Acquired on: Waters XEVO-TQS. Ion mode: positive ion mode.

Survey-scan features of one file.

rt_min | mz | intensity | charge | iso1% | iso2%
8.58 | 521.381 | 4.0e7 | - | - | -
8.62 | 358.245 | 5.8e7 | - | - | -
8.62 | 848.074 | 5.6e7 | - | - | -
8.62 | 499.358 | 4.9e7 | - | - | -
8.62 | 848.714 | 4.8e7 | - | - | -
8.62 | 848.778 | 4.7e7 | - | - | -
8.62 | 848.842 | 4.6e7 | - | - | -
8.62 | 805.374 | 4.0e7 | - | - | -
8.62 | 820.162 | 4.0e7 | - | - | -
8.65 | 761.137 | 5.1e7 | - | - | -
8.65 | 820.290 | 4.1e7 | - | - | -
8.65 | 68.808 | 4.0e7 | - | - | -
8.68 | 849.162 | 4.7e7 | - | - | -
8.68 | 848.970 | 4.6e7 | - | - | -
8.68 | 717.349 | 3.9e7 | - | - | -
8.72 | 499.037 | 4.8e7 | - | - | -
8.72 | 715.876 | 4.7e7 | - | - | -
8.75 | 658.899 | 7.4e7 | - | - | -
8.79 | 497.245 | 9.7e7 | - | - | -
8.79 | 496.989 | 9.6e7 | - | - | -
8.79 | 496.925 | 9.6e7 | - | - | -
8.79 | 497.437 | 9.1e7 | - | - | -
8.79 | 498.077 | 5.7e7 | - | - | -
8.82 | 497.501 | 9.0e7 | - | - | -
8.82 | 496.861 | 8.6e7 | - | - | -
8.82 | 496.797 | 6.2e7 | - | - | -
8.85 | 551.920 | 6.9e7 | - | - | -
8.92 | 497.629 | 7.7e7 | - | - | -
8.92 | 803.902 | 5.3e7 | - | - | -
8.96 | 805.118 | 6.5e7 | - | - | -
8.96 | 543.853 | 5.8e7 | - | - | -
8.96 | 513.315 | 5.5e7 | - | - | -
8.96 | 848.714 | 5.3e7 | - | - | -
8.96 | 805.246 | 5.3e7 | - | - | -
8.96 | 805.310 | 5.1e7 | - | - | -
8.96 | 628.489 | 5.1e7 | - | - | -
8.96 | 805.374 | 5.0e7 | - | - | -
8.96 | 849.162 | 4.9e7 | - | - | -
8.96 | 628.553 | 4.8e7 | - | - | -
8.96 | 657.939 | 4.7e7 | - | - | -
8.96 | 761.329 | 4.3e7 | - | - | -
8.99 | 497.693 | 6.9e7 | - | - | -
8.99 | 497.821 | 6.4e7 | - | - | -
8.99 | 69.064 | 6.0e7 | - | - | -
8.99 | 513.507 | 5.9e7 | - | - | -
8.99 | 464.913 | 5.9e7 | - | - | -
8.99 | 804.862 | 5.7e7 | - | - | -
8.99 | 513.059 | 5.7e7 | - | - | -
8.99 | 512.995 | 5.6e7 | - | - | -
8.99 | 513.379 | 5.6e7 | - | - | -
8.99 | 513.443 | 5.5e7 | - | - | -
8.99 | 513.571 | 5.4e7 | - | - | -
8.99 | 657.874 | 5.2e7 | - | - | -
8.99 | 513.251 | 5.2e7 | - | - | -
8.99 | 513.122 | 5.2e7 | - | - | -
8.99 | 513.187 | 5.2e7 | - | - | -
8.99 | 513.635 | 5.1e7 | - | - | -
8.99 | 513.827 | 5.0e7 | - | - | -
8.99 | 759.857 | 4.7e7 | - | - | -
8.99 | 717.220 | 4.3e7 | - | - | -
8.99 | 849.418 | 4.3e7 | - | - | -
8.99 | 513.891 | 4.2e7 | - | - | -
8.99 | 658.067 | 4.1e7 | - | - | -
8.99 | 820.290 | 4.1e7 | - | - | -
8.99 | 658.131 | 3.9e7 | - | - | -
9.02 | 655.698 | 6.6e7 | - | - | -
9.02 | 464.977 | 6.5e7 | - | - | -
9.02 | 804.926 | 5.5e7 | - | - | -
9.02 | 279.617 | 5.2e7 | - | - | -
9.02 | 761.137 | 5.1e7 | - | - | -
9.02 | 572.983 | 4.9e7 | - | - | -
9.02 | 628.681 | 4.9e7 | - | - | -
9.02 | 717.156 | 4.8e7 | - | - | -
9.02 | 658.451 | 4.5e7 | - | - | -
9.02 | 820.418 | 4.5e7 | - | - | -
9.02 | 628.745 | 4.3e7 | - | - | -
9.02 | 788.217 | 4.0e7 | - | - | -
9.02 | 744.429 | 3.7e7 | - | - | -
9.06 | 655.314 | 8.8e7 | - | - | -
9.06 | 655.506 | 8.4e7 | - | - | -
9.06 | 655.570 | 8.1e7 | - | - | -
9.06 | 655.826 | 7.7e7 | - | - | -
9.06 | 655.378 | 7.6e7 | - | - | -
9.06 | 655.634 | 7.5e7 | - | - | -
9.06 | 655.442 | 7.4e7 | - | - | -
9.06 | 465.297 | 7.0e7 | - | - | -
9.06 | 655.762 | 6.9e7 | - | - | -
9.06 | 465.361 | 6.7e7 | - | - | -
9.06 | 465.169 | 6.6e7 | - | - | -
9.06 | 465.233 | 6.6e7 | - | - | -
9.06 | 465.489 | 6.5e7 | - | - | -
9.06 | 465.105 | 6.2e7 | - | - | -
9.06 | 465.041 | 6.2e7 | - | - | -
9.06 | 465.553 | 6.1e7 | - | - | -
9.06 | 628.361 | 5.7e7 | - | - | -
9.06 | 654.418 | 5.6e7 | - | - | -
9.06 | 759.921 | 5.5e7 | - | - | -
9.06 | 760.689 | 5.4e7 | - | - | -
9.06 | 761.265 | 5.3e7 | - | - | -
9.06 | 760.881 | 5.1e7 | - | - | -
